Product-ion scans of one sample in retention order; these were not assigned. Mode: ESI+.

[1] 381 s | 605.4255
605.4219 : 999
538.3972 : 248
537.3822 : 182
467.5725 : 156
163.1133 : 154
428.9523 : 149
331.1740 : 146
102.0755 : 138
75.0256 : 125
263.1436 : 123
273.0502 : 115
361.9039 : 108
144.9577 : 105
241.1830 : 102
404.1875 : 102
601.3394 : 102
368.2547 : 100
599.3498 : 100
214.9447 : 97
532.5107 : 97
563.4189 : 97
210.9628 : 92

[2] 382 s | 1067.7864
313.1777 : 999
553.3788 : 716
537.3923 : 566
554.3884 : 482
555.3849 : 280
175.1343 : 199
350.2726 : 184
263.1937 : 172
96.0617 : 168
136.8501 : 165
430.0990 : 149
314.1788 : 145
619.1473 : 145
551.4036 : 142
266.9737 : 138
419.8376 : 138
473.9377 : 138
539.3947 : 138
298.9512 : 130
435.9512 : 130
556.3632 : 130
115.0774 : 122

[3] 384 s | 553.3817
340.3199 : 999
283.2616 : 543
102.0928 : 447
123.1149 : 369
284.2651 : 264
341.3227 : 250
115.0398 : 146
55.9230 : 103
285.2656 : 103
342.3172 : 101
52.0381 : 92
551.3539 : 82
375.2236 : 79
276.9682 : 78
313.1803 : 78
294.7574 : 76
209.0247 : 73
298.1913 : 73
366.3453 : 73
482.2369 : 73
177.1287 : 71
300.2915 : 71

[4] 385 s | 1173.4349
422.1653 : 999
568.2048 : 553
278.0724 : 474
424.1654 : 314
423.1694 : 278
570.2015 : 243
569.2087 : 235
440.1769 : 216
586.2162 : 199
292.0880 : 123
279.0764 : 122
442.1726 : 119
425.1651 : 101
588.2143 : 97
280.0709 : 94
441.1808 : 93
587.2181 : 87
571.2036 : 73
131.0840 : 73
294.0846 : 56
157.1002 : 55
524.2151 : 48

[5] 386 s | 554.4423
340.3185 : 999
283.2610 : 949
341.3228 : 297
284.2635 : 237
123.1195 : 234
128.1057 : 234
285.2609 : 226
102.0899 : 155
554.4377 : 134
301.2811 : 131
550.6935 : 126
154.0066 : 124
314.1753 : 118
342.3235 : 118
474.3885 : 118
300.2742 : 116
244.0693 : 113
151.1474 : 110
117.9605 : 108
312.1853 : 108
103.0915 : 105
366.3351 : 105

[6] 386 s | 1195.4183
608.1988 : 999
609.1958 : 469
610.1920 : 449
564.2078 : 390
611.1980 : 220
565.2206 : 208
566.2047 : 163
591.1843 : 132
568.1835 : 121
537.4028 : 115
685.4374 : 102
319.0946 : 98
476.5672 : 98
721.2541 : 95
480.1542 : 91
607.1763 : 91
498.1574 : 89
546.1958 : 89
547.2286 : 89
204.0932 : 87
592.1821 : 85
494.1133 : 83

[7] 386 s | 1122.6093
608.1901 : 999
610.1910 : 989
537.4000 : 874
564.2068 : 868
278.0730 : 638
609.1926 : 596
538.3954 : 528
424.1645 : 450
280.0737 : 419
539.4161 : 408
611.1926 : 366
567.2332 : 324
535.9225 : 309
570.2037 : 303
105.0693 : 293
566.2156 : 293
131.0819 : 282
568.1993 : 282
546.2001 : 272
512.8662 : 267
536.0654 : 267
389.1487 : 261

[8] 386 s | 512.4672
143.0168 : 999
115.0224 : 401
161.0257 : 337
133.0390 : 288
311.2871 : 288
89.0028 : 254
368.3433 : 242
105.0056 : 212
336.1658 : 193
512.4744 : 182
133.0216 : 178
300.9229 : 178
102.0905 : 170
368.3006 : 170
387.2194 : 166
161.0446 : 159
213.7559 : 159
123.1173 : 155
161.9765 : 151
277.2066 : 151
104.9990 : 148
369.3976 : 148

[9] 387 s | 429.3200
429.3165 : 999
372.7024 : 163
199.1250 : 139
327.1946 : 137
281.1807 : 134
318.1708 : 119
181.1243 : 114
415.1284 : 108
427.1898 : 106
284.2931 : 103
207.1354 : 101
286.1385 : 101
101.0985 : 98
338.2161 : 98
146.9317 : 95
297.9609 : 93
341.3419 : 93
110.9767 : 90
411.1840 : 90
279.1519 : 85
330.3234 : 85
330.9821 : 85

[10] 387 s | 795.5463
795.5463 : 999
537.3784 : 320
535.8763 : 230
375.1848 : 222
423.1392 : 207
200.9717 : 199
534.8954 : 187
770.7213 : 187
422.1613 : 183
448.7898 : 183
450.8075 : 180
371.1593 : 176
281.2040 : 168
768.2147 : 168
234.9949 : 164
252.1259 : 160
534.3661 : 160
539.3881 : 160
733.3677 : 160
147.0813 : 156
450.7760 : 156
588.1903 : 156

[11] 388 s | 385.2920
385.2908 : 999
250.0852 : 385
110.9767 : 360
190.1648 : 284
147.0040 : 254
230.9876 : 249
357.1637 : 249
281.0771 : 238
238.2185 : 233
359.1638 : 228
173.1015 : 213
147.0764 : 208
95.0849 : 198
234.9948 : 198
290.2537 : 198
336.9507 : 193
370.2050 : 193
309.2019 : 188
293.8114 : 177
155.9789 : 172
238.8733 : 172
300.9400 : 172

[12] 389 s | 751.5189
751.5166 : 999
144.9624 : 80
240.1208 : 72
336.0744 : 72
128.9397 : 70
700.6896 : 67
745.6165 : 66
107.9655 : 64
133.1225 : 63
393.2859 : 61
572.0116 : 61
642.8088 : 61
709.3705 : 61
368.3500 : 60
628.3130 : 58
711.2609 : 58
329.1198 : 57
301.1299 : 55
239.1073 : 52
707.4336 : 52
242.9542 : 51
327.7780 : 51

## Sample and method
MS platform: maXis
Extract: methanol
Dose: 10 µM
Run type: standard
Project: NIH Pharmacologically Active Library
